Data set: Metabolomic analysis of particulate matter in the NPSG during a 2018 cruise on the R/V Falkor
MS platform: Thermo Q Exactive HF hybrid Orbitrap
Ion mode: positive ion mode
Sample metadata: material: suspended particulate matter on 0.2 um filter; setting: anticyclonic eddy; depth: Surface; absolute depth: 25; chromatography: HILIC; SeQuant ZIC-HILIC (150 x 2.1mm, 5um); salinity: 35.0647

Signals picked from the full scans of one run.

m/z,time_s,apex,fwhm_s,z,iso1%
175.119,998,2.3e5,39,-,-
62.982,998,7.6e4,5,-,-
80.980,998,4.5e4,37,-,-
436.254,998,4.1e4,22,-,-
185.154,999,4.2e4,30,-,-
142.048,1001,4.2e4,168,-,-
96.056,1010,4.4e4,5,-,-
95.061,1011,7.2e4,23,-,-
182.078,1011,6.2e4,169,-,-
112.062,1012,4.5e4,6,-,-
140.082,1017,4.9e4,65,-,-
246.134,1017,3.9e4,69,-,-
233.981,1018,6.5e4,125,-,-
232.119,1018,4.2e4,45,-,-
200.042,1019,1.2e5,323,-,-
177.091,1019,4.0e4,64,-,-
314.002,1020,1.3e5,324,-,-
95.050,1020,7.6e4,27,-,-
143.107,1020,4.4e4,184,-,-
394.244,1020,4.1e4,8,-,-
226.021,1021,1.5e5,325,-,-
165.064,1021,7.7e4,16,-,-
136.076,1021,4.2e4,33,-,-
191.107,1021,3.9e4,16,-,-
314.997,1023,1.4e5,323,-,-
201.039,1023,1.4e5,323,-,-
199.006,1023,1.3e5,295,-,-
198.009,1024,1.0e5,196,-,-
124.038,1025,2.1e5,350,-,-
235.913,1026,7.1e4,310,-,-
95.049,1026,7.1e4,10,-,-
147.117,1027,4.7e4,83,-,-
227.018,1030,1.6e5,326,-,-
163.112,1030,4.3e4,106,-,-
240.022,1031,1.5e5,253,-,-
134.999,1031,5.4e4,29,-,-
167.071,1031,4.8e4,53,-,-
394.244,1031,4.1e4,10,-,-
269.011,1032,2.6e5,326,1,30
241.019,1032,1.6e5,241,-,-
231.123,1032,4.2e4,16,-,-
185.026,1035,6.1e4,287,-,-
382.244,1035,4.1e4,101,-,-
142.123,1036,3.9e4,82,-,-
240.998,1037,1.0e5,284,-,-
143.055,1037,7.4e4,223,-,-
501.914,1038,3.9e4,20,-,-
108.081,1042,4.0e4,17,-,-
257.933,1043,6.0e4,16,-,-
142.054,1045,2.1e5,354,-,-
231.983,1046,2.0e5,269,-,-
165.064,1046,6.7e4,11,-,-
95.050,1047,7.1e4,16,-,-
232.984,1047,6.3e4,191,-,-
396.970,1047,6.2e4,182,-,-
173.117,1047,4.6e4,129,-,-
437.997,1047,4.5e4,75,-,-
83.039,1047,4.0e4,13,-,-
253.180,1047,4.0e4,20,-,-
216.006,1049,6.5e4,143,-,-
242.020,1054,4.6e4,128,-,-
496.918,1055,4.1e4,13,-,-
101.071,1056,7.1e4,174,-,-
106.038,1056,4.1e4,85,-,-
198.149,1056,4.0e4,90,-,-
190.957,1058,9.5e4,232,-,-
165.064,1066,8.1e4,10,-,-
95.050,1069,7.8e4,31,-,-
96.045,1069,4.4e4,279,-,-
99.041,1070,4.3e4,73,-,-
350.181,1075,4.2e4,15,-,-
182.024,1080,1.5e5,190,-,-
128.071,1082,3.9e4,63,-,-
143.030,1083,1.6e5,301,-,-
140.997,1083,9.5e4,132,-,-
246.134,1083,4.0e4,6,-,-
279.159,1083,3.9e4,18,-,-
167.071,1083,3.9e4,36,-,-
309.041,1084,1.1e5,79,-,-
367.094,1084,9.8e4,57,-,-
103.087,1084,5.7e4,90,-,-
140.082,1084,5.4e4,65,-,-
110.009,1085,6.0e4,333,-,-
179.054,1086,3.9e4,11,-,-
95.050,1089,8.7e4,16,-,-
284.988,1089,7.6e4,90,-,-
121.065,1092,4.2e4,64,-,-
114.956,1094,1.1e5,256,-,-
214.972,1094,4.2e4,53,-,-
216.086,1096,6.4e4,294,-,-
119.036,1098,5.1e4,253,-,-
152.128,1099,4.1e4,89,-,-
143.011,1100,8.5e4,220,-,-
99.041,1107,4.1e4,67,-,-
119.069,1108,4.1e4,43,-,-
159.016,1109,1.2e5,312,-,-
156.983,1109,8.7e4,279,-,-
176.026,1110,6.7e4,157,-,-
101.028,1110,6.5e4,334,-,-
249.185,1111,4.2e4,32,-,-
143.040,1113,4.2e4,27,-,-
102.128,1114,4.0e4,111,-,-
237.987,1115,2.5e5,205,-,-
157.029,1115,9.6e4,211,-,-
173.993,1116,1.2e5,274,-,-
238.988,1116,9.0e4,150,-,-
162.929,1120,2.2e5,4,-,-
284.927,1120,1.6e5,5,-,-
221.987,1120,5.3e4,12,-,-
411.989,1120,5.3e4,88,-,-
130.967,1120,5.2e4,198,-,-
196.974,1120,4.7e4,19,-,-
220.990,1120,4.4e4,15,-,-
245.969,1120,4.4e4,11,-,-
251.128,1120,4.1e4,12,-,-
97.040,1121,4.3e4,144,-,-
128.071,1128,4.0e4,52,-,-
104.908,1129,4.5e4,152,-,-
212.939,1131,6.3e4,79,-,-
95.050,1132,7.8e4,14,-,-
118.035,1133,3.3e5,289,-,-
134.999,1133,6.4e4,17,-,-
177.055,1133,4.8e4,212,-,-
132.966,1134,1.1e5,153,-,-
158.027,1134,1.1e5,69,-,-
116.989,1134,5.0e4,115,-,-
237.954,1139,4.8e4,61,-,-
180.045,1141,3.1e5,343,-,-
192.062,1141,7.9e4,38,-,-
228.123,1141,3.9e4,19,-,-
85.077,1142,1.7e5,4,-,-
103.087,1142,1.0e5,4,-,-
406.244,1142,4.0e4,23,-,-
239.985,1143,9.8e4,162,-,-
95.050,1143,7.9e4,33,-,-
253.965,1143,7.5e4,96,-,-
83.039,1143,4.2e4,15,-,-
130.933,1144,8.6e4,140,-,-
171.959,1144,7.7e4,165,-,-
153.033,1145,9.9e4,218,-,-
128.020,1145,7.8e4,106,-,-
179.143,1145,4.0e4,59,-,-
125.986,1146,6.5e4,94,-,-
120.033,1146,6.1e4,271,-,-
167.013,1150,1.2e5,97,-,-
101.985,1150,8.4e4,235,-,-
116.002,1151,3.1e5,280,-,-
408.223,1152,4.0e4,13,-,-
236.953,1153,1.1e5,69,-,-
303.959,1153,5.7e4,61,-,-
140.021,1156,1.6e5,334,-,-
154.948,1156,1.1e5,70,-,-
152.036,1156,8.3e4,180,-,-
238.951,1156,4.8e4,69,-,-
223.987,1161,1.2e5,84,-,-
302.925,1161,1.0e5,32,1,33
368.897,1161,8.3e4,15,1,39
223.021,1165,4.0e4,67,-,-
195.975,1166,1.9e5,70,-,-
221.023,1166,1.4e5,74,-,-
239.964,1166,5.9e4,29,-,-
179.997,1167,1.1e5,69,-,-
267.977,1167,9.0e4,66,-,-
261.946,1167,9.0e4,23,-,-
245.969,1167,8.0e4,20,-,-
179.964,1168,3.9e4,15,-,-
220.920,1169,1.8e5,22,-,-
178.963,1169,1.5e5,21,-,-
222.953,1169,1.3e5,22,1,27
245.935,1169,1.0e5,23,-,-
196.974,1169,7.7e4,24,-,-
140.082,1169,4.4e4,57,-,-
614.789,1169,4.3e4,9,-,-
219.956,1169,3.9e4,10,-,-
288.924,1170,9.5e4,22,-,-
150.001,1170,7.1e4,21,-,-
221.987,1171,1.0e5,15,-,-
95.050,1171,7.0e4,13,-,-
218.955,1172,1.7e5,19,-,-
165.012,1172,1.6e5,23,-,-
98.991,1172,1.5e5,25,-,-
140.017,1172,1.2e5,32,-,-
87.056,1172,4.5e4,136,-,-
219.989,1173,3.2e5,19,-,-
260.912,1173,2.0e5,20,-,-
271.115,1173,9.2e4,28,-,-
190.924,1173,6.0e4,9,-,-
94.546,1174,3.6e5,92,-,-
300.905,1174,1.0e5,13,-,-
206.915,1174,6.2e4,17,-,-
289.958,1174,5.7e4,20,-,-
369.189,1174,4.6e4,14,-,-
350.899,1175,3.5e5,20,-,-
246.932,1175,1.5e5,22,-,-
326.884,1175,1.3e5,16,-,-
83.038,1175,1.3e5,56,-,-
180.940,1175,7.3e4,8,-,-
432.848,1175,5.9e4,4,-,-
123.965,1175,5.1e4,105,-,-
83.039,1175,5.0e4,8,-,-
